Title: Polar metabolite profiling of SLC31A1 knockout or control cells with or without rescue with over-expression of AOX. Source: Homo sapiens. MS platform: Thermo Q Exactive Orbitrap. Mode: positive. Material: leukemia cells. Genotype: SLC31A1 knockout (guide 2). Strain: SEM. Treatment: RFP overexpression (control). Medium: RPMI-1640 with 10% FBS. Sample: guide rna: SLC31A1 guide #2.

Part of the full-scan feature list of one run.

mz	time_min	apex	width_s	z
202.086	2.58	4.0e4	8	-
268.960	2.61	1.6e5	36	-
351.081	2.61	7.8e4	21	-
516.008	2.61	4.8e4	14	-
130.086	2.63	2.1e5	39	-
323.086	2.63	1.2e5	18	-
124.063	2.63	1.1e5	44	-
279.098	2.63	8.1e4	38	-
241.155	2.63	6.9e4	87	-
136.076	2.63	5.8e4	56	-
124.039	2.63	5.0e4	17	-
168.102	2.63	4.8e4	17	-
188.055	2.63	4.5e4	38	-
446.054	2.63	4.2e4	9	-
308.279	2.63	4.0e4	11	-
284.934	2.63	3.6e4	24	-
431.035	2.66	3.5e5	36	1
100.076	2.66	9.9e4	45	-
172.097	2.66	9.4e4	53	-
89.059	2.66	7.8e4	38	-
239.085	2.66	6.4e4	23	-
250.118	2.66	5.7e4	33	-
788.668	2.66	5.3e4	12	-
367.004	2.66	4.2e4	18	-
228.232	2.66	4.0e4	29	-
457.303	2.66	3.9e4	29	-
183.113	2.66	3.7e4	11	-
133.086	2.68	1.0e5	42	-
251.102	2.68	8.4e4	36	-
475.073	2.68	7.4e4	20	-
228.087	2.68	6.7e4	45	-
197.092	2.68	5.5e4	52	-
258.170	2.68	4.7e4	9	-
825.651	2.68	4.0e4	12	-
103.955	2.68	3.9e4	20	-
283.092	2.68	3.7e4	14	-
212.055	2.71	1.2e5	15	-
298.096	2.71	1.1e5	33	-
234.077	2.71	8.4e4	51	-
761.985	2.71	7.1e4	27	-
197.045	2.71	7.0e4	17	-
461.009	2.71	4.6e4	18	-
537.021	2.71	4.4e4	23	-
439.026	2.71	4.0e4	12	-
123.040	2.71	4.0e4	39	-
139.123	2.73	1.3e5	115	-
283.030	2.73	9.8e4	38	-
355.062	2.73	9.0e4	11	-
260.185	2.73	7.3e4	20	-
211.045	2.73	5.7e4	17	-
299.086	2.73	5.5e4	33	-
339.081	2.73	5.2e4	32	-
353.116	2.73	4.1e4	11	-
146.980	2.76	2.2e5	42	-
169.097	2.76	1.9e5	48	-
150.074	2.76	7.8e4	54	-
349.109	2.76	4.9e4	27	-
122.079	2.76	4.5e4	12	-
102.055	2.78	3.3e5	41	-
190.098	2.78	3.2e5	53	-
134.081	2.78	2.1e5	18	-
208.154	2.78	1.6e5	41	-
157.170	2.78	8.1e4	57	-
202.180	2.78	7.5e4	55	-
133.076	2.78	4.2e4	14	-
314.180	2.78	3.6e4	17	-
774.535	2.78	3.2e4	8	-
199.097	2.81	9.2e4	51	-
166.086	2.81	4.3e4	32	-
399.062	2.81	3.6e4	17	-
273.060	2.83	1.4e5	12	-
174.112	2.83	5.1e4	44	-
248.078	2.83	5.0e4	24	-
160.060	2.83	4.9e4	35	-
278.074	2.83	4.9e4	9	-
90.055	2.83	4.6e4	14	-
324.083	2.83	4.5e4	20	-
844.669	2.83	4.0e4	11	-
234.149	2.83	3.8e4	14	-
171.076	2.83	3.7e4	12	-
297.134	2.83	3.6e4	11	-
141.055	2.83	3.5e4	8	-
305.303	2.86	1.0e5	39	-
142.123	2.86	9.1e4	26	-
216.050	2.86	3.9e4	6	-
200.055	2.88	1.5e5	26	-
164.067	2.88	7.5e4	93	-
142.086	2.88	5.8e4	66	-
152.107	2.88	5.3e4	53	-
403.304	2.88	3.0e4	15	-
120.066	2.91	1.9e5	56	-
188.128	2.91	1.2e5	27	-
198.076	2.91	9.4e4	36	-
157.097	2.91	4.4e4	15	-
180.066	2.91	3.6e4	11	-
170.118	2.93	2.5e5	29	-
498.879	2.93	2.4e5	24	1
156.066	2.93	1.9e5	67	-
325.102	2.93	1.4e5	44	-
297.107	2.93	1.3e5	59	-
141.066	2.93	1.1e5	39	-
229.154	2.93	9.5e4	54	-
170.092	2.93	8.9e4	14	-
128.071	2.93	8.2e4	36	-
167.093	2.93	6.2e4	17	-
215.139	2.93	6.1e4	38	-
253.128	2.93	4.5e4	20	-
211.071	2.93	4.3e4	27	-
559.995	2.93	3.8e4	11	-
241.082	2.93	3.5e4	11	-
472.914	2.96	8.0e4	15	-
239.102	2.96	7.1e4	27	-
313.102	2.98	2.7e5	24	1
192.087	2.98	1.9e5	14	-
243.112	3.01	1.2e5	12	-
170.045	3.01	8.5e4	45	-
204.123	3.01	5.7e4	42	-
250.093	3.01	5.0e4	8	-
154.086	3.01	4.9e4	49	-
234.097	3.01	3.7e4	24	-
184.097	3.01	3.6e4	14	-
303.070	3.03	1.7e5	15	-
218.102	3.03	1.4e5	33	-
240.087	3.03	7.8e4	27	-
469.906	3.03	6.7e4	16	-
327.034	3.03	5.5e4	21	-
283.092	3.03	5.5e4	11	-
172.061	3.03	5.2e4	19	-
132.102	3.03	4.6e4	39	-
203.062	3.03	4.1e4	29	-
239.128	3.03	4.1e4	11	-
910.845	3.06	2.8e5	16	1
162.076	3.06	2.5e5	18	-
188.092	3.06	1.9e5	46	-
279.058	3.06	1.4e5	16	-
599.056	3.06	8.6e4	18	-
136.087	3.06	5.9e4	18	-
159.076	3.06	5.1e4	46	-
313.175	3.06	4.5e4	40	-
528.911	3.06	4.2e4	9	-
206.139	3.06	3.7e4	21	-
124.112	3.06	3.5e4	20	-
281.139	3.06	3.5e4	9	-
258.170	3.06	3.3e4	10	-
158.081	3.08	7.3e4	59	-
194.085	3.08	7.2e4	55	-
594.041	3.08	6.8e4	10	-
882.867	3.08	6.8e4	15	-
253.082	3.08	4.8e4	21	-
271.045	3.11	3.7e5	18	-
217.071	3.11	1.1e5	22	-
900.854	3.11	9.4e4	13	-
147.076	3.11	5.8e4	16	-
227.103	3.11	5.5e4	63	-
271.093	3.11	5.1e4	30	-
278.145	3.11	4.6e4	24	-
114.055	3.11	4.4e4	18	-
97.076	3.11	4.2e4	12	-
75.055	3.11	3.9e4	33	-
227.055	3.11	3.7e4	22	-
894.846	3.13	2.0e5	16	1
255.097	3.13	8.7e4	15	-
548.010	3.13	8.1e4	19	-
97.102	3.13	8.0e4	10	-
532.015	3.13	7.4e4	18	-
196.061	3.13	7.1e4	58	-
208.108	3.13	6.5e4	18	-
140.071	3.13	6.2e4	46	-
97.652	3.13	6.0e4	12	-
232.118	3.13	5.3e4	48	-
200.092	3.13	5.2e4	34	-
160.097	3.13	5.0e4	79	-
258.097	3.13	4.5e4	24	-
159.113	3.13	4.3e4	19	-
230.102	3.13	4.2e4	33	-
329.097	3.13	3.9e4	9	-
203.175	3.13	3.5e4	18	-
311.073	3.16	2.9e5	10	-
523.955	3.16	1.8e5	21	1
290.087	3.16	1.3e5	15	-
183.076	3.16	1.1e5	48	-
385.048	3.16	5.9e4	21	-
347.144	3.16	5.4e4	9	-
185.082	3.16	5.0e4	19	-
268.118	3.16	4.9e4	18	-
187.079	3.16	4.6e4	42	-
251.047	3.16	4.4e4	69	-
207.018	3.16	3.7e4	13	-
478.952	3.18	2.3e5	42	-
905.889	3.18	2.3e5	19	1
214.071	3.18	1.6e5	36	-
126.055	3.18	1.4e5	46	-
124.039	3.18	1.1e5	28	-
121.040	3.18	3.9e4	18	-
90.055	3.18	3.4e4	10	-
186.089	3.21	1.2e5	19	-
302.050	3.21	1.1e5	13	-
213.098	3.21	1.1e5	43	-
721.502	3.21	7.7e4	78	-
487.004	3.21	6.9e4	31	-
446.019	3.21	6.1e4	7	-
153.066	3.21	5.1e4	55	-
138.074	3.21	4.9e4	13	-
243.098	3.21	4.3e4	12	-
438.377	3.21	3.6e4	21	-
245.065	3.23	1.8e5	21	-
214.091	3.23	1.0e5	75	-
120.068	3.23	8.7e4	39	-
422.976	3.23	4.6e4	56	-
169.061	3.23	3.6e4	10	-
136.076	3.23	3.6e4	10	-
277.200	3.23	3.5e4	30	-
846.897	3.26	2.8e5	12	1
195.077	3.26	1.9e5	58	-
177.066	3.26	6.2e4	58	-
381.020	3.26	6.0e4	21	-
716.554	3.26	3.4e4	12	-
479.944	3.28	2.2e5	45	1
446.009	3.28	1.5e5	6	-
412.935	3.28	8.3e4	53	-
139.050	3.28	6.4e4	43	-
315.088	3.28	5.7e4	10	-
445.724	3.28	5.0e4	13	2
822.632	3.28	3.0e4	9	-
152.071	3.31	2.5e5	18	-
269.046	3.31	1.6e5	7	-
235.008	3.31	1.1e5	12	-
134.060	3.31	5.5e4	16	-
211.089	3.31	4.2e4	19	-
234.011	3.31	2.5e4	7	-
359.108	3.33	1.3e5	16	-
150.055	3.33	8.4e4	27	-
146.118	3.33	4.2e4	22	-
217.107	3.33	4.0e4	25	-
178.035	3.33	3.5e4	110	-
445.952	3.36	1.9e5	59	-
131.034	3.36	1.2e5	13	-
95.060	3.36	7.6e4	94	-
270.061	3.36	7.5e4	34	-
187.060	3.36	5.4e4	28	-
135.055	3.36	3.0e4	12	-
664.454	3.36	2.9e4	50	-
377.144	3.38	6.5e4	21	-
111.493	3.38	4.8e4	62	-
375.091	3.38	4.3e4	27	-
459.974	3.38	3.4e4	28	-
127.087	3.40	3.0e5	21	-
168.066	3.40	2.8e5	22	-
449.968	3.40	1.3e5	62	-
269.113	3.40	4.0e4	24	-
311.178	3.40	2.8e4	13	-
171.076	3.43	1.0e5	28	-
428.950	3.43	5.7e4	55	-
255.097	3.43	3.3e4	9	-
326.253	3.43	3.2e4	9	-
322.294	3.43	2.9e4	21	-
449.980	3.45	4.9e4	52	-
229.064	3.45	3.2e4	10	-
270.315	3.48	8.3e4	53	-
209.102	3.48	3.4e4	30	-
90.108	3.50	3.4e4	6	-
271.093	3.50	3.2e4	25	-
257.095	3.50	2.7e4	18	-
841.941	3.53	3.7e5	49	-
843.939	3.53	1.1e5	49	-
133.076	3.53	5.3e4	80	-
168.102	3.53	2.7e4	10	-
231.097	3.55	2.2e5	25	-
411.943	3.55	9.3e4	67	-
258.074	3.55	6.3e4	59	-
257.089	3.55	4.4e4	28	-
230.248	3.55	4.2e4	43	-
100.076	3.55	3.1e4	92	-
277.200	3.58	2.9e4	10	-
136.076	3.58	2.5e4	50	-
230.066	3.60	1.1e5	39	-
150.112	3.60	6.9e4	21	-
257.066	3.60	6.8e4	56	-
229.118	3.60	3.9e4	37	-
199.027	3.60	3.5e4	19	-
377.165	3.60	3.2e4	19	-
169.086	3.60	3.1e4	37	-
239.128	3.60	2.6e4	10	-
151.087	3.63	8.3e4	67	-
341.097	3.63	5.8e4	53	-
113.107	3.63	2.7e4	46	-
293.195	3.63	2.6e4	7	-
143.154	3.63	2.5e4	7	-
257.063	3.65	6.6e4	59	-
206.083	3.65	3.4e4	33	-
216.196	3.65	2.8e4	13	-
268.104	3.68	1.9e5	22	-
234.133	3.68	9.5e4	52	-
179.082	3.68	8.4e4	27	-
445.725	3.68	4.3e4	16	-
272.185	3.68	2.9e4	45	-
257.091	3.70	6.3e4	31	-
154.050	3.70	5.9e4	31	-
114.055	3.70	3.4e4	53	-
142.050	3.70	3.3e4	50	-
90.547	3.70	2.8e4	27	-
492.985	3.70	2.7e4	40	-
133.069	3.70	2.4e4	24	-
446.009	3.73	1.6e5	45	-
90.108	3.73	6.1e4	22	-
270.097	3.73	5.7e4	64	-
197.128	3.73	3.7e4	16	-
265.062	3.73	3.7e4	40	-
400.253	3.73	2.7e4	79	-
144.175	3.75	4.4e4	58	-
257.113	3.75	3.0e4	12	-
248.113	3.75	2.8e4	25	-
143.081	3.78	3.0e5	28	-
156.102	3.78	2.7e4	18	-
204.123	3.78	2.5e4	12	-
242.284	3.80	3.1e4	22	-
242.066	3.80	2.7e4	18	-
725.526	3.80	2.6e4	13	-
211.071	3.83	3.5e4	27	-
844.940	3.83	3.3e4	52	-
792.549	3.83	2.6e4	15	-
311.179	3.83	2.5e4	12	-
230.102	3.85	3.1e4	42	-
502.004	3.85	2.9e4	12	-
157.097	3.87	2.3e5	22	-
842.944	3.87	1.5e5	49	-
259.081	3.87	1.3e5	67	-
442.036	3.87	1.1e5	46	-
750.534	3.87	3.0e4	25	-
413.775	3.87	2.9e4	12	-
905.588	3.87	2.5e4	24	-
335.006	3.90	4.2e4	16	-
413.782	3.90	3.4e4	19	-
446.234	3.90	3.0e4	18	-
132.102	3.90	2.7e4	16	-
384.294	3.90	2.6e4	48	-
177.112	3.90	2.4e4	18	-
254.108	3.90	2.4e4	9	-
130.050	3.92	2.6e5	19	-
159.113	3.92	3.3e4	25	-
72.044	3.92	3.0e4	67	-
277.200	3.92	2.7e4	40	-
150.063	3.95	3.7e4	22	-
326.253	3.95	3.0e4	105	-
269.077	3.95	2.9e4	7	-
447.346	3.95	2.4e4	12	-
414.228	3.97	3.8e4	28	-
237.196	3.97	2.8e4	45	-
210.043	4.00	2.7e4	40	-
158.190	4.02	5.0e4	48	-
185.165	4.02	3.1e4	37	-
338.341	4.02	2.9e4	90	-
137.059	4.02	2.7e4	12	-
156.138	4.02	2.5e4	15	-
169.061	4.02	2.5e4	19	-
89.997	4.05	3.2e5	27	-
377.165	4.05	2.8e4	19	-
191.164	4.05	2.8e4	55	-
252.188	4.05	2.6e4	28	-
748.609	4.07	2.7e4	24	-
720.584	4.07	2.6e4	34	-
413.982	4.10	2.8e5	19	-
388.253	4.10	3.1e4	64	-
783.565	4.10	3.1e4	48	-
183.102	4.10	2.8e4	77	-
215.102	4.12	6.4e4	76	-
210.134	4.12	3.2e4	21	-
278.086	4.15	3.2e4	37	-
155.107	4.15	3.0e4	56	-
156.102	4.15	2.5e4	39	-
306.081	4.17	5.2e4	18	-
135.102	4.17	2.9e4	21	-
286.091	4.20	2.0e5	21	1
89.995	4.20	1.9e5	10	-
491.982	4.20	1.2e5	154	-
262.201	4.20	4.8e4	24	-
347.107	4.20	4.5e4	19	-
775.632	4.20	3.2e4	36	-
216.123	4.20	2.8e4	12	-
134.081	4.20	2.4e4	10	-
246.097	4.22	4.2e4	34	-
293.195	4.22	3.3e4	24	-
270.061	4.22	2.8e4	10	-
181.122	4.22	2.4e4	22	-
115.069	4.25	4.0e4	19	-
115.087	4.25	3.7e4	9	-
330.117	4.25	3.2e4	24	-
256.081	4.25	2.8e4	33	-
315.051	4.25	2.8e4	19	-
218.139	4.27	4.7e4	28	-
128.034	4.27	4.0e4	36	-
348.063	4.27	3.8e4	47	-
576.003	4.27	3.6e4	33	-
211.071	4.27	2.9e4	24	-
129.066	4.27	2.5e4	19	-
222.122	4.27	2.5e4	28	-
274.092	4.30	5.2e4	34	-
166.072	4.30	2.5e4	9	-
905.588	4.30	2.4e4	13	-
414.028	4.32	1.2e5	16	-
